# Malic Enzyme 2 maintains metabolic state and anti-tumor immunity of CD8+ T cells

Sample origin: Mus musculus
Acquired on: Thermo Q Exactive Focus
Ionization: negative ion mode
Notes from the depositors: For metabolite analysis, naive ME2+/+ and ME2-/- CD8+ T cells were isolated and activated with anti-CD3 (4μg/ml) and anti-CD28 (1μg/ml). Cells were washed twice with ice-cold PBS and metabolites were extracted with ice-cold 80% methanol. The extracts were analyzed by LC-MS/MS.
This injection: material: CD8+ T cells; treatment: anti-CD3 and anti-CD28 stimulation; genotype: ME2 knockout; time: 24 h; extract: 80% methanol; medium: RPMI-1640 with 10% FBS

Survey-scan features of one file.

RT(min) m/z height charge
14.33 672.796 2.0e5 -
14.33 648.875 2.0e5 -
14.33 532.926 2.0e5 -
14.33 534.884 2.0e5 -
14.33 380.863 2.0e5 -
14.33 160.969 2.0e5 -
14.33 438.905 1.9e5 -
14.33 576.817 1.9e5 -
14.33 159.966 1.8e5 -
14.33 550.869 1.8e5 -
14.33 434.832 1.7e5 -
14.33 606.865 1.7e5 -
14.33 396.895 1.7e5 -
14.33 824.724 1.6e5 -
14.33 786.789 1.6e5 -
14.33 630.769 1.6e5 -
14.33 558.846 1.5e5 -
14.33 320.823 1.5e5 -
14.33 516.778 1.5e5 -
14.33 768.816 1.4e5 -
14.33 134.047 1.4e5 -
14.33 728.746 1.4e5 -
14.33 674.795 1.3e5 -
14.35 252.893 9.6e5 -
14.35 336.972 6.6e5 -
14.35 432.816 5.5e5 -
14.35 212.958 4.5e5 -
14.35 240.953 4.4e5 -
14.35 296.919 4.2e5 -
14.35 328.891 3.9e5 -
14.35 179.038 2.9e5 -
14.35 137.996 2.8e5 -
14.35 390.806 2.6e5 -
14.35 299.003 2.3e5 -
14.35 314.804 2.3e5 -
14.35 426.868 2.2e5 -
14.35 530.851 2.1e5 -
14.35 336.837 2.1e5 -
14.35 532.791 2.1e5 -
14.35 394.860 2.0e5 -
